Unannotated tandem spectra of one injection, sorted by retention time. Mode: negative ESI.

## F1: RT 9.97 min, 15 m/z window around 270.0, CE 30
Product m/z    int
61.99          64
102.99         266
114.99         68
117.00         58
120.95         64
130.98         999
131.98         143
132.98         188
146.96         105
148.95         53
158.98         737
159.98         109
160.97         132
174.95         73

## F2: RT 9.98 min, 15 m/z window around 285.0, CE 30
Product m/z    int
61.99          83
68.99          79
102.99         136
118.97         161
130.98         601
131.98         89
132.98         184
146.96         999
158.98         278
160.97         77
174.95         888
224.98         96
252.98         192
283.26         224

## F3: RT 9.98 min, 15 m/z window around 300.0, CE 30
Product m/z    int
118.96         151
146.96         999
174.95         741

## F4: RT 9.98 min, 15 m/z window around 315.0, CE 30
Product m/z    int
61.99          100
99.04          58
118.96         116
146.96         464
150.95         132
160.97         67
174.95         288
178.95         69
183.01         582
184.02         70
188.97         53
311.17         999
312.17         192
313.17         65

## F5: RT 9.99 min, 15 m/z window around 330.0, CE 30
Product m/z    int
57.03          38
68.99          498
87.01          72
130.98         30
146.96         69
166.99         287
174.95         56
183.01         621
184.02         94
197.03         56
325.18         999
326.19         222
327.18         63
327.31         39

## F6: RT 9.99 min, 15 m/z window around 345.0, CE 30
Product m/z    int
57.03          80
87.01          105
102.99         96
130.98         167
132.98         94
146.96         160
174.95         89
183.01         769
184.02         110
220.93         89
322.98         80
339.20         999
340.20         265
343.30         78

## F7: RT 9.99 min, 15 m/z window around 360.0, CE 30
Product m/z    int
130.98         450
132.98         246
146.96         999
158.98         297
174.96         624
181.00         263
204.93         155
209.00         305
220.93         213
234.94         324
252.95         160
280.95         171
310.96         255
338.95         363

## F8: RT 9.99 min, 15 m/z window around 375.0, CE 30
Product m/z    int
87.01          66
102.99         62
118.96         94
130.98         115
146.96         999
174.95         963
236.91         57
255.23         64
264.90         65
304.91         196
311.21         56
313.22         117
341.22         104
369.21         89

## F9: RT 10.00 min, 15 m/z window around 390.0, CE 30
Product m/z    int
87.01          231
102.99         504
130.98         999
132.98         275
146.96         769
158.98         446
160.98         226
164.93         281
174.95         417
232.95         206
264.90         285
283.26         254
341.25         422
369.25         395

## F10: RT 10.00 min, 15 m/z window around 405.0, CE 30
Product m/z    int
102.99         205
117.00         74
118.96         80
130.98         722
131.98         84
132.98         159
146.96         896
158.98         460
160.98         183
164.93         120
174.95         999
274.96         128
276.92         80
288.94         260

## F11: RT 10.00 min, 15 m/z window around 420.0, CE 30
Product m/z    int
118.96         78
130.98         211
132.98         80
146.96         999
158.98         131
160.98         83
174.95         924
175.96         40
248.92         31
276.92         72
288.94         77
304.91         152

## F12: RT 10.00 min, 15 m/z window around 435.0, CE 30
Product m/z    int
118.96         64
130.98         34
146.96         999
174.95         982
175.96         43
304.91         226

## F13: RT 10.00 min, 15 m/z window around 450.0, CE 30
Product m/z    int
57.03          159
87.01          180
130.98         351
146.96         999
158.98         151
174.95         777
234.94         329
236.91         167
252.96         152
264.90         230
274.96         153
278.92         162
325.19         180
338.95         224

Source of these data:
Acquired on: Thermo Q Exactive Orbitrap
Study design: Affinity purification of His-tagged E. coli essential enzymes and transcription factors overexpressed in E. coli, followed by LC-MS of co-purified endogenous small molecule ligands. Each bait protein was pulled down from cells grown in terrific broth, with standard mixes run for compound identification.
Material: small molecule standard mixes
Method: negative ion mode, C18 reversed phase
Run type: standard
Run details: sample source: standards (STD); pulldowngroup: standards
Data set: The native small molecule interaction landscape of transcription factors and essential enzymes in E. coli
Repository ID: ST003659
